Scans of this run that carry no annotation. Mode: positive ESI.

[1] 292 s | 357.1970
166.088 <5.5>;
217.272 <1.5>;
236.169 <5.9>;
253.155 <6.0>;
302.215 <5.0>;
312.160 <4.8>;
313.172 <5.5>;
314.186 <4.8>;
317.211 <7.0>;
320.231 <6.9>;
321.234 <5.2>;
329.291 <4.4>;
332.094 <1.5>;
337.202 <9.0>;
337.225 <6.0>;
338.179 <6.5>;
341.187 <5.4>;
355.233 <10.1>;
355.272 <6.3>;
357.202 <100.0>

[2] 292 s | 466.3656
104.062 <19.0>;
117.092 <18.0>;
160.097 <23.6>;
204.149 <18.8>;
212.233 <18.5>;
228.227 <33.5>;
242.249 <100.0>;
243.256 <22.1>;
253.197 <22.6>;
255.036 <18.8>;
256.259 <22.6>;
300.170 <20.3>;
314.266 <42.9>;
315.295 <27.7>;
327.155 <21.1>;
330.292 <26.9>;
333.988 <21.6>;
337.199 <18.5>;
339.233 <18.8>;
356.295 <21.1>;
362.138 <29.2>;
368.074 <23.1>;
373.285 <27.4>;
391.276 <19.8>;
395.297 <26.4>;
418.362 <62.4>;
464.351 <84.8>;
464.800 <19.0>

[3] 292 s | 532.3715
103.080 <30.7>;
144.077 <38.6>;
157.102 <41.9>;
187.116 <30.3>;
193.051 <42.6>;
194.140 <31.4>;
207.069 <28.5>;
212.231 <31.4>;
217.070 <34.7>;
243.116 <82.6>;
254.195 <28.2>;
261.036 <37.2>;
273.144 <31.8>;
305.669 <44.0>;
325.071 <30.7>;
354.159 <30.3>;
357.214 <39.0>;
364.193 <92.7>;
375.213 <29.6>;
416.203 <31.8>;
444.322 <49.4>;
448.168 <44.8>;
486.987 <36.4>;
493.238 <30.7>;
507.088 <32.5>;
520.808 <39.0>;
529.818 <40.1>;
530.333 <100.0>

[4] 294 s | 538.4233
121.059 <5.0>;
168.145 <3.5>;
169.023 <3.9>;
177.112 <2.7>;
206.054 <3.4>;
228.119 <4.5>;
229.125 <4.5>;
236.115 <3.6>;
237.075 <3.9>;
241.176 <2.8>;
256.263 <10.0>;
257.275 <5.0>;
285.141 <3.2>;
300.288 <12.0>;
327.199 <4.1>;
332.201 <2.9>;
361.133 <2.9>;
366.157 <2.8>;
388.339 <12.5>;
389.341 <5.0>;
413.319 <4.0>;
441.334 <2.7>;
457.219 <2.6>;
476.420 <2.8>;
495.278 <3.1>;
510.006 <3.3>;
536.408 <5.7>;
538.427 <100.0>

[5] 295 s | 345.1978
89.061 <24.3>;
91.036 <2.7>;
118.081 <12.2>;
133.085 <8.0>;
139.017 <7.8>;
177.089 <10.9>;
181.079 <9.5>;
199.193 <7.3>;
220.157 <13.2>;
226.172 <14.2>;
240.230 <9.2>;
242.208 <19.5>;
283.095 <7.8>;
290.722 <12.4>;
297.149 <8.2>;
300.187 <7.4>;
300.241 <10.9>;
301.116 <6.5>;
304.249 <12.2>;
309.261 <5.4>;
315.728 <13.4>;
316.254 <9.9>;
318.262 <7.4>;
329.010 <5.9>;
331.295 <2.4>;
343.182 <8.8>;
345.203 <100.0>

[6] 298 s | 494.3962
89.062 <3.1>;
90.969 <5.8>;
133.082 <3.2>;
156.110 <2.9>;
210.789 <5.0>;
212.237 <100.0>;
213.242 <7.5>;
221.141 <4.2>;
228.120 <5.9>;
237.072 <3.8>;
271.163 <4.8>;
301.205 <3.9>;
319.249 <4.7>;
334.093 <3.0>;
335.182 <3.1>;
344.209 <4.3>;
344.320 <3.8>;
363.248 <2.8>;
365.247 <3.5>;
371.116 <3.3>;
413.718 <3.9>;
439.301 <3.0>;
453.197 <3.2>;
457.282 <3.4>;
459.221 <4.5>;
475.134 <4.1>;
492.242 <3.2>;
492.367 <8.8>

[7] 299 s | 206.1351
102.054 <36.0>;
170.118 <31.4>;
188.067 <36.4>;
188.127 <100.0>

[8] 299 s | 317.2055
121.102 <21.1>;
131.089 <16.7>;
145.109 <25.9>;
157.102 <24.4>;
157.151 <19.0>;
169.107 <23.3>;
171.069 <20.6>;
173.099 <24.9>;
174.110 <22.3>;
177.126 <21.6>;
197.138 <27.1>;
199.146 <31.2>;
209.112 <18.5>;
227.144 <43.9>;
227.174 <24.6>;
229.156 <31.5>;
243.221 <43.6>;
255.208 <41.6>;
257.167 <19.0>;
271.205 <100.0>;
272.215 <22.1>;
273.221 <50.5>;
289.116 <16.5>;
289.223 <35.3>;
290.210 <18.8>;
299.210 <42.9>;
301.226 <46.9>;
315.157 <20.0>

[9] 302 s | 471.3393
89.060 <47.0>;
103.041 <51.9>;
133.086 <64.3>;
147.076 <45.9>;
152.087 <69.7>;
163.146 <41.1>;
177.117 <45.4>;
193.117 <39.5>;
201.166 <54.6>;
223.128 <45.9>;
224.157 <49.2>;
292.211 <47.0>;
296.241 <47.0>;
303.150 <48.7>;
311.234 <48.1>;
363.745 <47.0>;
374.164 <42.7>;
407.332 <48.1>;
411.459 <42.7>;
425.263 <47.0>;
438.443 <58.4>;
441.279 <58.9>;
441.770 <40.0>;
443.423 <61.6>;
455.303 <39.5>;
467.333 <45.9>;
468.315 <45.4>;
469.277 <100.0>

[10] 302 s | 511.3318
87.044 <36.9>;
147.109 <18.6>;
177.125 <21.9>;
193.052 <15.7>;
202.117 <24.2>;
206.055 <17.0>;
209.150 <15.0>;
220.129 <19.2>;
221.138 <18.1>;
230.250 <17.0>;
243.215 <13.4>;
245.189 <11.9>;
301.218 <20.1>;
307.179 <15.0>;
328.234 <15.4>;
340.154 <13.0>;
347.147 <12.5>;
391.309 <16.3>;
431.667 <17.2>;
443.003 <12.1>;
468.340 <12.3>;
469.298 <12.5>;
481.258 <12.3>;
491.191 <12.8>;
494.268 <16.8>;
508.831 <14.5>;
509.253 <32.9>;
511.338 <100.0>

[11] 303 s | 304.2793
85.063 <4.2>;
97.062 <4.0>;
109.061 <15.2>;
122.085 <27.2>;
159.115 <9.1>;
175.166 <10.8>;
189.124 <8.2>;
202.167 <12.2>;
214.169 <19.9>;
224.125 <14.8>;
238.057 <21.8>;
239.183 <13.0>;
245.078 <13.2>;
248.133 <14.1>;
251.057 <14.3>;
256.264 <100.0>;
257.266 <17.2>;
259.203 <19.4>;
260.211 <11.5>;
269.188 <15.9>;
285.884 <13.3>;
286.269 <18.8>;
287.197 <33.8>;
287.241 <10.8>;
301.726 <5.1>;
302.137 <12.4>;
302.182 <12.4>;
302.215 <8.0>

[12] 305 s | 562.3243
123.114 <10.1>;
206.056 <8.3>;
226.109 <10.3>;
228.122 <100.0>;
239.178 <8.6>;
261.196 <9.3>;
305.198 <10.0>;
317.176 <13.2>;
339.193 <9.0>;
340.190 <9.8>;
346.230 <7.7>;
355.187 <13.9>;
357.208 <68.0>;
358.199 <10.0>;
358.231 <13.4>;
359.217 <6.6>;
361.194 <7.4>;
399.229 <7.7>;
403.979 <7.7>;
455.250 <11.7>;
481.287 <9.6>;
498.170 <9.2>;
509.999 <9.1>;
518.086 <7.5>;
543.346 <8.7>;
545.349 <8.7>;
552.365 <10.8>;
560.376 <19.5>

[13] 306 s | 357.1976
136.914 <7.9>;
141.003 <30.4>;
155.102 <14.1>;
165.055 <23.3>;
173.128 <39.2>;
175.146 <30.4>;
187.038 <22.5>;
189.092 <36.1>;
199.153 <32.6>;
207.058 <41.4>;
214.163 <35.7>;
219.126 <32.6>;
228.125 <30.8>;
249.050 <24.7>;
282.211 <25.1>;
321.135 <28.2>;
338.185 <27.3>;
338.829 <58.2>;
339.193 <100.0>;
339.260 <37.0>;
340.198 <74.0>;
355.187 <77.1>;
355.288 <53.3>

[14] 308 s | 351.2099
107.068 <23.7>;
109.103 <35.7>;
125.100 <24.6>;
141.104 <19.0>;
144.111 <21.1>;
145.101 <21.1>;
174.099 <23.4>;
185.129 <20.8>;
187.109 <24.6>;
197.130 <20.2>;
217.118 <20.8>;
229.152 <22.8>;
233.186 <26.0>;
241.194 <86.3>;
257.195 <21.1>;
259.190 <22.8>;
269.193 <23.1>;
286.191 <23.1>;
287.202 <100.0>;
288.202 <23.4>;
297.140 <19.0>;
301.218 <24.9>;
305.246 <24.0>;
308.150 <22.2>;
309.150 <27.5>;
315.196 <36.3>;
317.214 <19.9>;
335.204 <21.6>

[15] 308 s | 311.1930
98.984 <100.0>;
127.155 <23.7>;
143.011 <86.3>;
175.002 <26.8>;
243.190 <13.4>;
271.064 <16.2>

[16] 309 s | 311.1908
85.103 <27.7>;
98.985 <51.5>;
114.098 <13.4>;
141.953 <10.7>;
143.012 <100.0>;
169.990 <3.7>;
176.076 <7.2>;
193.195 <15.5>;
209.103 <12.0>;
213.070 <19.0>;
217.096 <10.7>;
239.032 <12.0>;
253.183 <15.5>;
253.287 <16.3>;
257.143 <3.5>;
261.057 <20.3>;
264.027 <10.5>;
269.866 <12.0>;
271.182 <3.9>;
294.152 <8.3>;
309.190 <13.2>

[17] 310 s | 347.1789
169.022 <17.3>;
177.052 <14.6>;
181.122 <27.3>;
199.167 <16.2>;
204.068 <21.4>;
205.091 <22.5>;
219.081 <15.5>;
219.104 <100.0>;
226.099 <15.3>;
231.102 <42.4>;
233.112 <22.9>;
239.182 <15.7>;
241.125 <26.6>;
241.196 <25.8>;
245.031 <15.1>;
252.111 <15.3>;
253.122 <29.1>;
255.176 <16.6>;
283.134 <20.7>;
294.039 <17.0>;
294.123 <19.2>;
301.179 <31.0>;
301.218 <18.3>;
302.225 <21.4>;
303.190 <14.8>;
303.231 <26.0>;
306.167 <16.2>;
331.191 <15.7>

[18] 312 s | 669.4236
89.062 <7.5>;
133.083 <6.4>;
177.114 <7.2>;
193.056 <6.7>;
225.124 <5.1>;
243.134 <7.4>;
253.198 <6.3>;
271.202 <9.0>;
288.202 <5.9>;
294.114 <5.3>;
317.212 <100.0>;
318.215 <13.0>;
324.081 <5.9>;
325.127 <5.0>;
335.218 <24.6>;
336.219 <5.9>;
337.167 <6.3>;
338.202 <5.1>;
340.207 <5.6>;
346.700 <5.0>;
357.198 <31.7>;
358.205 <5.1>;
358.232 <7.0>;
372.676 <5.9>;
385.089 <7.5>;
554.614 <5.6>;
622.034 <12.5>;
623.041 <10.0>

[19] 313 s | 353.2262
97.065 <9.6>;
159.113 <9.5>;
167.105 <100.0>;
167.141 <8.6>;
168.112 <27.3>;
175.147 <10.3>;
187.155 <10.1>;
211.149 <12.0>;
212.236 <12.7>;
221.149 <10.6>;
225.169 <10.4>;
253.214 <11.3>;
255.207 <9.2>;
271.206 <9.1>;
273.189 <9.2>;
273.223 <30.2>;
274.275 <20.1>;
289.223 <12.3>;
294.254 <11.0>;
301.222 <18.8>;
307.227 <24.4>;
313.179 <8.7>;
319.228 <25.0>;
333.197 <10.0>;
335.228 <16.7>;
337.238 <33.3>;
351.204 <17.3>;
351.232 <10.9>

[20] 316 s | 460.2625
81.068 <10.4>;
119.085 <90.9>;
120.092 <13.4>;
133.064 <16.5>;
134.070 <12.0>;
135.082 <34.8>;
135.102 <10.7>;
142.132 <12.1>;
147.066 <21.9>;
151.077 <12.5>;
172.086 <15.5>;
183.172 <12.4>;
221.153 <10.2>;
237.210 <15.2>;
271.204 <11.5>;
281.136 <17.2>;
282.142 <13.2>;
291.145 <10.7>;
309.066 <10.0>;
341.248 <14.6>;
383.261 <17.6>;
390.150 <13.1>;
415.212 <100.0>;
416.207 <55.3>;
417.215 <17.1>;
422.315 <15.5>;
439.324 <10.4>;
448.743 <12.5>

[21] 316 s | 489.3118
95.088 <17.2>;
125.095 <21.9>;
159.126 <15.5>;
177.163 <34.2>;
181.121 <15.6>;
187.148 <42.0>;
189.163 <63.3>;
201.161 <19.5>;
213.160 <20.2>;
215.178 <31.0>;
221.201 <17.8>;
233.153 <16.6>;
247.169 <16.5>;
308.136 <15.8>;
327.229 <21.8>;
383.284 <18.7>;
407.299 <62.7>;
408.309 <32.1>;
425.307 <100.0>;
435.290 <26.1>;
435.328 <42.2>;
436.334 <21.8>;
453.298 <48.8>;
453.334 <60.5>;
454.338 <29.0>;
471.313 <65.3>;
472.309 <68.0>;
487.338 <53.5>

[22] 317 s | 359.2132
95.087 <27.1>;
191.100 <43.7>;
229.109 <33.2>;
256.167 <19.4>;
288.124 <32.0>;
294.255 <21.5>;
297.181 <28.7>;
312.330 <34.4>;
313.209 <33.2>;
315.200 <21.5>;
323.158 <35.2>;
339.226 <22.7>;
341.210 <22.3>;
342.223 <28.3>;
357.144 <33.2>;
357.202 <100.0>;
357.259 <26.7>

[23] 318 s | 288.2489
106.087 <100.0>;
135.118 <60.8>;
143.085 <80.4>;
155.104 <70.1>;
171.108 <73.8>;
205.121 <67.3>;
215.141 <58.0>;
218.157 <95.3>;
231.175 <62.6>;
241.210 <56.1>;
243.123 <54.2>;
243.214 <51.4>;
251.179 <35.5>;
252.167 <60.8>;
269.209 <38.3>;
270.276 <46.7>;
271.191 <87.8>

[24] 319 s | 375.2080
109.104 <5.2>;
155.097 <4.9>;
183.173 <4.4>;
207.138 <7.7>;
226.213 <5.0>;
228.186 <3.4>;
233.157 <3.7>;
259.171 <3.7>;
263.129 <5.6>;
269.186 <4.9>;
270.243 <12.6>;
273.126 <3.8>;
288.199 <4.8>;
297.229 <3.6>;
301.084 <7.3>;
314.267 <11.3>;
315.239 <11.0>;
317.260 <5.9>;
329.166 <5.5>;
331.017 <5.4>;
331.241 <4.4>;
333.208 <8.2>;
337.268 <7.1>;
353.209 <4.6>;
356.190 <3.6>;
358.233 <3.7>;
373.260 <3.7>;
375.213 <100.0>

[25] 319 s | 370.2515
107.084 <48.0>;
109.099 <27.7>;
167.109 <100.0>;
167.934 <6.2>;
195.098 <23.7>;
211.165 <18.1>;
257.250 <15.8>;
268.266 <23.2>;
270.900 <5.6>;
271.219 <34.5>;
272.130 <27.1>;
299.165 <7.9>;
307.222 <22.0>;
322.149 <26.6>;
331.237 <5.4>;
335.211 <63.3>;
353.225 <64.7>;
354.228 <18.1>;
368.261 <15.8>

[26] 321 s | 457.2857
97.989 <30.2>;
103.039 <30.2>;
117.055 <43.4>;
119.086 <28.7>;
155.076 <47.7>;
160.109 <49.2>;
187.149 <29.5>;
234.950 <34.9>;
274.133 <30.2>;
277.035 <35.3>;
283.176 <30.6>;
286.031 <33.7>;
296.032 <28.7>;
321.251 <29.1>;
323.230 <38.0>;
365.238 <37.6>;
369.280 <44.6>;
376.325 <39.5>;
386.958 <34.9>;
393.284 <100.0>;
403.279 <29.8>;
415.173 <34.5>;
421.178 <36.4>;
421.282 <29.8>;
439.311 <29.5>;
440.275 <43.4>;
441.317 <29.5>;
455.286 <57.8>

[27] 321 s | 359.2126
117.121 <7.7>;
121.960 <31.3>;
165.068 <27.9>;
182.123 <33.9>;
188.133 <18.5>;
189.119 <26.6>;
194.051 <28.3>;
253.197 <35.6>;
276.226 <22.7>;
292.236 <32.2>;
295.208 <26.2>;
301.183 <30.0>;
301.207 <24.5>;
318.215 <18.5>;
321.014 <22.3>;
330.134 <23.6>;
331.195 <28.8>;
336.168 <27.0>;
341.261 <23.2>;
342.115 <23.6>;
344.061 <19.7>;
354.090 <9.4>;
355.272 <30.0>;
357.165 <32.2>;
357.203 <100.0>

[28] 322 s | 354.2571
147.116 <5.4>;
152.082 <3.6>;
159.115 <6.6>;
165.089 <3.3>;
167.110 <4.2>;
172.129 <2.9>;
192.143 <3.1>;
199.149 <2.9>;
211.204 <3.1>;
228.115 <3.2>;
229.191 <4.0>;
253.187 <2.6>;
255.210 <4.4>;
271.207 <7.3>;
273.220 <60.9>;
274.227 <10.3>;
289.215 <4.9>;
291.228 <3.7>;
301.213 <4.8>;
307.196 <3.1>;
307.226 <5.8>;
308.225 <3.5>;
316.209 <3.0>;
317.207 <3.2>;
319.226 <20.7>;
335.222 <16.9>;
337.237 <2.7>;
354.260 <100.0>

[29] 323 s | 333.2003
109.103 <9.3>;
111.084 <5.2>;
119.087 <4.4>;
150.113 <9.2>;
171.118 <6.3>;
174.099 <4.7>;
189.123 <13.4>;
226.215 <93.6>;
227.142 <5.8>;
227.221 <10.0>;
229.165 <7.2>;
231.137 <8.3>;
241.198 <5.6>;
242.198 <5.6>;
243.180 <5.1>;
251.181 <4.7>;
259.129 <8.4>;
265.093 <5.1>;
269.189 <26.2>;
271.201 <8.9>;
285.184 <5.5>;
287.200 <100.0>;
288.203 <13.5>;
289.213 <11.9>;
289.242 <8.0>;
307.233 <5.9>;
315.193 <16.7>;
317.212 <16.7>

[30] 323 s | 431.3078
107.085 <33.3>;
133.104 <40.2>;
159.120 <37.2>;
173.133 <23.8>;
175.146 <85.4>;
177.135 <26.9>;
178.129 <22.6>;
181.159 <21.4>;
187.150 <30.8>;
201.164 <31.2>;
203.181 <30.0>;
223.149 <20.9>;
226.258 <20.1>;
228.121 <79.7>;
233.155 <39.2>;
235.169 <24.8>;
271.166 <22.8>;
275.184 <20.9>;
303.233 <21.8>;
321.269 <19.9>;
367.269 <50.1>;
389.166 <19.9>;
395.231 <21.8>;
395.303 <44.8>;
413.306 <100.0>;
414.319 <33.9>;
429.262 <29.2>;
431.310 <56.4>

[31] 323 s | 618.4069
90.074 <45.7>;
115.080 <41.2>;
177.040 <39.4>;
217.104 <70.0>;
231.136 <39.9>;
235.159 <45.7>;
242.175 <42.1>;
247.940 <44.4>;
252.929 <44.8>;
261.133 <64.1>;
262.137 <41.2>;
305.159 <54.7>;
321.152 <39.4>;
342.242 <39.9>;
349.196 <50.6>;
358.291 <55.6>;
369.112 <52.0>;
385.209 <41.7>;
402.333 <43.5>;
417.747 <41.2>;
447.350 <82.5>;
455.106 <41.2>;
468.333 <45.7>;
537.047 <41.2>;
558.014 <41.2>;
558.161 <68.6>;
582.345 <41.7>;
616.182 <100.0>

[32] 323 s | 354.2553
107.083 <18.5>;
140.077 <19.2>;
151.074 <16.8>;
167.105 <18.9>;
179.106 <21.8>;
191.138 <24.5>;
197.096 <15.1>;
228.132 <29.1>;
240.138 <26.2>;
243.204 <16.3>;
249.145 <18.7>;
261.222 <17.2>;
270.255 <20.9>;
271.207 <27.4>;
273.224 <31.6>;
274.215 <26.7>;
289.218 <19.2>;
290.213 <19.7>;
293.202 <30.3>;
319.222 <16.5>;
320.239 <19.4>;
325.175 <15.1>;
331.308 <15.8>;
334.207 <27.2>;
335.162 <17.7>;
335.223 <100.0>;
336.227 <16.3>;
337.230 <16.0>

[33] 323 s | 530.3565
89.061 <30.9>;
103.077 <64.0>;
140.067 <39.5>;
159.119 <33.9>;
161.128 <42.5>;
173.082 <40.8>;
177.116 <62.2>;
183.120 <32.6>;
203.125 <33.5>;
227.133 <36.9>;
228.117 <100.0>;
229.126 <28.8>;
305.158 <48.9>;
320.222 <34.3>;
325.174 <27.5>;
359.211 <36.9>;
380.289 <30.9>;
381.210 <30.5>;
447.112 <27.0>;
463.043 <33.5>;
473.278 <29.2>;
476.070 <33.1>;
484.302 <36.1>;
493.319 <29.2>;
505.304 <27.0>;
513.321 <27.5>;
523.170 <29.6>;
528.346 <45.5>

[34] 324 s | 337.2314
95.086 <4.2>;
109.101 <17.6>;
123.121 <4.0>;
125.100 <7.5>;
135.117 <4.7>;
137.136 <3.1>;
147.115 <8.8>;
161.132 <5.0>;
193.124 <19.5>;
245.224 <25.8>;
246.234 <3.7>;
255.211 <25.0>;
256.209 <7.1>;
259.168 <3.4>;
271.206 <3.7>;
273.221 <29.5>;
274.226 <3.5>;
275.235 <3.2>;
289.214 <4.1>;
291.231 <37.9>;
292.234 <7.5>;
301.217 <64.0>;
302.220 <18.2>;
317.209 <6.6>;
319.227 <100.0>;
320.230 <24.1>;
321.230 <4.6>;
335.220 <7.0>

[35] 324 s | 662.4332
120.083 <47.0>;
149.056 <55.1>;
179.111 <32.8>;
194.055 <37.4>;
201.160 <46.0>;
240.098 <44.5>;
256.152 <45.0>;
261.132 <88.4>;
273.224 <37.4>;
297.016 <40.9>;
305.154 <49.0>;
324.254 <33.8>;
325.271 <41.4>;
327.184 <48.5>;
329.139 <56.6>;
343.185 <39.9>;
359.209 <49.5>;
360.226 <100.0>;
402.305 <36.4>;
431.144 <33.3>;
490.379 <66.2>;
502.162 <36.4>;
513.357 <50.0>;
526.287 <40.4>;
624.206 <52.5>;
642.463 <33.8>;
659.860 <38.9>;
660.423 <48.5>

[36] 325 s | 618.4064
186.117 <34.3>;
206.969 <29.0>;
228.126 <35.9>;
235.119 <31.8>;
241.953 <29.8>;
252.928 <33.0>;
265.181 <56.3>;
287.943 <38.8>;
289.936 <29.8>;
295.021 <31.4>;
304.155 <40.0>;
311.945 <33.5>;
319.239 <33.0>;
333.142 <29.8>;
335.214 <40.0>;
339.184 <40.0>;
352.961 <34.7>;
395.965 <37.1>;
446.348 <46.9>;
457.200 <45.7>;
477.992 <31.4>;
498.139 <29.4>;
540.001 <67.7>;
557.172 <53.5>;
580.316 <47.3>;
598.356 <32.6>;
599.476 <30.2>;
616.175 <100.0>

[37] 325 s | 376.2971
137.096 <3.1>;
151.103 <5.0>;
194.135 <3.9>;
196.096 <4.5>;
225.921 <2.6>;
226.216 <100.0>;
227.220 <33.4>;
231.121 <3.2>;
233.123 <2.8>;
253.198 <5.1>;
271.824 <3.3>;
283.196 <4.4>;
309.170 <2.3>;
315.191 <3.6>;
317.221 <2.5>;
319.194 <3.5>;
337.174 <2.5>;
357.270 <3.5>;
359.122 <3.0>

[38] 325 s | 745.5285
115.071 <22.9>;
192.134 <17.0>;
283.175 <15.8>;
319.136 <15.2>;
357.171 <19.2>;
359.303 <16.2>;
373.768 <23.6>;
402.325 <32.0>;
409.236 <14.1>;
447.340 <25.5>;
448.351 <17.1>;
449.257 <15.4>;
459.385 <18.9>;
490.369 <52.0>;
492.379 <32.4>;
495.203 <13.9>;
503.310 <16.6>;
534.393 <25.7>;
579.425 <26.7>;
588.811 <17.5>;
613.348 <20.9>;
618.090 <14.3>;
622.465 <17.3>;
628.580 <18.7>;
728.514 <100.0>;
729.521 <47.2>;
730.514 <19.6>;
742.697 <20.2>

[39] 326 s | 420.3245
161.092 <3.0>;
166.088 <6.3>;
187.136 <3.1>;
189.043 <3.5>;
226.216 <100.0>;
226.775 <2.0>;
227.220 <7.8>;
238.165 <10.2>;
272.134 <4.1>;
296.034 <3.6>;
300.705 <3.3>;
305.191 <4.5>;
314.242 <4.7>;
328.213 <3.3>;
343.329 <2.2>;
353.178 <2.4>;
358.085 <2.7>;
359.220 <6.7>;
372.734 <3.7>;
376.425 <2.7>;
379.975 <4.1>;
383.221 <3.2>;
399.191 <2.6>;
402.269 <2.5>;
418.291 <2.5>;
420.330 <25.9>

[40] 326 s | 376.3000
93.069 <36.4>;
150.111 <16.3>;
207.173 <24.7>;
226.210 <100.0>;
227.230 <48.1>;
228.195 <27.2>;
243.980 <36.0>;
261.162 <54.0>;
273.181 <29.3>;
276.138 <24.3>;
287.198 <41.4>;
288.206 <28.5>;
312.669 <19.7>;
315.195 <54.0>;
333.193 <33.5>;
336.233 <36.8>;
340.262 <35.2>;
357.195 <23.4>;
358.210 <23.4>;
360.229 <28.9>;
374.197 <28.5>;
376.302 <55.7>

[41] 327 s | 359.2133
161.058 <9.2>;
169.124 <5.8>;
173.131 <12.8>;
180.090 <4.1>;
197.140 <6.8>;
199.146 <4.8>;
206.167 <6.2>;
255.208 <17.8>;
256.211 <5.4>;
265.194 <5.5>;
267.149 <4.2>;
289.215 <4.5>;
293.195 <4.5>;
296.194 <4.0>;
297.209 <5.2>;
298.219 <5.2>;
301.214 <11.2>;
302.233 <5.9>;
315.222 <7.4>;
317.113 <6.1>;
317.205 <4.4>;
323.229 <7.6>;
329.147 <4.9>;
341.208 <100.0>;
341.303 <5.1>;
342.211 <32.4>;
343.215 <10.7>;
357.203 <17.3>

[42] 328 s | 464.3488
89.081 <25.2>;
150.138 <25.7>;
156.071 <28.9>;
175.101 <20.7>;
212.069 <18.4>;
217.110 <18.9>;
226.217 <100.0>;
239.152 <15.0>;
273.213 <13.4>;
282.194 <22.8>;
300.209 <24.9>;
327.116 <26.5>;
341.183 <27.8>;
359.187 <16.8>;
360.169 <19.2>;
363.125 <30.4>;
371.222 <22.6>;
385.166 <22.8>;
385.826 <13.4>;
402.333 <16.3>;
411.291 <15.0>;
414.314 <21.0>;
418.312 <35.2>;
421.131 <15.2>;
428.183 <23.9>;
439.158 <20.2>;
443.203 <17.1>;
452.183 <19.7>

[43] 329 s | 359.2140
105.033 <23.7>;
147.122 <14.2>;
163.071 <22.1>;
190.133 <23.0>;
207.172 <18.0>;
255.215 <15.1>;
259.111 <29.7>;
274.876 <24.0>;
289.233 <38.8>;
297.238 <35.6>;
299.210 <38.2>;
301.211 <50.2>;
304.248 <5.7>;
307.189 <23.7>;
317.220 <6.0>;
341.212 <100.0>;
342.206 <20.8>;
342.273 <7.3>;
357.207 <83.0>

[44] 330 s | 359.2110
105.067 <11.0>;
117.069 <10.0>;
173.128 <10.3>;
205.088 <6.0>;
217.930 <2.7>;
223.107 <11.5>;
271.133 <7.3>;
300.293 <13.8>;
301.205 <7.6>;
309.102 <8.6>;
313.216 <7.7>;
316.246 <12.6>;
317.100 <9.8>;
319.220 <8.6>;
323.263 <3.9>;
326.213 <6.5>;
335.161 <11.2>;
339.219 <10.6>;
341.136 <5.5>;
341.210 <41.1>;
342.226 <13.8>;
344.148 <13.4>;
357.205 <68.6>;
357.242 <9.1>;
359.216 <100.0>

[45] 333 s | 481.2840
141.066 <100.0>;
150.098 <51.2>;
154.060 <62.0>;
169.094 <48.1>;
198.197 <75.2>;
228.121 <45.7>;
237.163 <69.7>;
252.167 <91.5>;
257.216 <67.4>;
269.090 <53.5>;
304.309 <42.6>;
313.208 <72.9>;
323.226 <55.0>;
333.224 <42.6>;
339.193 <53.5>;
360.182 <41.9>;
361.225 <52.7>;
372.235 <72.9>;
426.337 <45.0>;
429.242 <46.5>;
435.249 <46.5>;
438.298 <57.4>;
443.116 <77.5>;
443.259 <45.0>;
451.235 <72.1>;
461.258 <41.1>;
467.354 <41.9>;
479.270 <39.5>

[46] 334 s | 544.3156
115.073 <2.2>;
131.084 <2.5>;
191.126 <2.0>;
222.058 <2.5>;
226.101 <3.7>;
228.122 <100.0>;
229.123 <11.7>;
249.060 <3.8>;
321.181 <5.0>;
339.191 <16.7>;
341.203 <2.0>;
360.317 <2.0>;
362.212 <4.1>;
383.191 <2.6>;
500.350 <2.2>

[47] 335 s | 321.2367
95.087 <18.2>;
126.068 <6.3>;
133.103 <18.4>;
149.132 <27.0>;
173.130 <8.6>;
185.137 <9.1>;
193.125 <17.4>;
201.163 <8.8>;
202.170 <7.6>;
203.145 <16.8>;
219.136 <11.5>;
228.177 <10.0>;
247.172 <8.7>;
256.212 <9.1>;
257.227 <63.0>;
258.226 <15.3>;
273.225 <13.3>;
274.219 <6.8>;
275.234 <9.3>;
276.248 <7.0>;
287.200 <6.9>;
302.228 <11.5>;
303.232 <100.0>;
304.201 <5.8>;
304.238 <17.5>;
305.234 <13.1>;
319.192 <11.7>;
319.226 <87.5>

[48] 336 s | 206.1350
102.054 <4.0>;
121.084 <3.8>;
159.111 <2.6>;
163.145 <2.7>;
170.117 <3.1>;
188.128 <10.4>;
206.139 <100.0>

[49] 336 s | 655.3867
95.049 <11.3>;
161.092 <14.6>;
193.056 <15.4>;
193.123 <11.3>;
237.080 <15.2>;
249.039 <13.9>;
303.199 <11.7>;
317.216 <21.5>;
319.229 <13.0>;
321.181 <43.1>;
322.188 <13.5>;
333.105 <12.6>;
335.262 <14.3>;
337.232 <16.4>;
338.202 <14.0>;
339.194 <100.0>;
342.215 <15.2>;
354.955 <11.8>;
380.217 <19.0>;
437.751 <11.8>;
453.305 <17.1>;
513.231 <11.8>;
565.304 <12.9>;
570.315 <11.3>;
618.276 <15.8>;
640.458 <23.4>;
652.415 <11.3>;
653.375 <21.5>

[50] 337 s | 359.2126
105.033 <34.0>;
149.095 <47.3>;
160.844 <8.9>;
165.069 <35.5>;
185.094 <35.5>;
190.992 <9.9>;
191.145 <43.8>;
206.141 <25.6>;
207.161 <6.4>;
219.143 <40.9>;
256.202 <28.1>;
273.243 <28.1>;
274.226 <48.3>;
280.154 <32.0>;
286.212 <24.1>;
301.212 <31.5>;
305.146 <32.5>;
319.226 <21.2>;
339.227 <30.0>;
341.205 <47.8>;
342.172 <31.5>;
357.155 <32.0>;
357.205 <74.4>;
357.274 <100.0>

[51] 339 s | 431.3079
107.088 <41.0>;
123.109 <22.7>;
133.106 <34.9>;
135.120 <32.0>;
147.116 <55.2>;
158.104 <24.7>;
161.131 <24.7>;
175.120 <24.7>;
179.104 <49.1>;
181.090 <29.1>;
181.122 <47.7>;
193.052 <23.3>;
195.136 <84.3>;
203.952 <23.3>;
207.139 <36.9>;
228.121 <60.2>;
235.162 <35.8>;
237.182 <42.2>;
249.184 <49.4>;
269.188 <23.5>;
303.236 <26.7>;
371.212 <24.7>;
373.197 <35.2>;
395.294 <36.6>;
404.346 <23.0>;
413.305 <54.1>;
414.314 <38.1>;
431.314 <100.0>

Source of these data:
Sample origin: Homo sapiens
Instrument: maXis
Preparation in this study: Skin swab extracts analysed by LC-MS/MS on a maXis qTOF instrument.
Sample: material: skin swab extract
Project: skin swabs
Keywords: skin swabs, lesions
MassIVE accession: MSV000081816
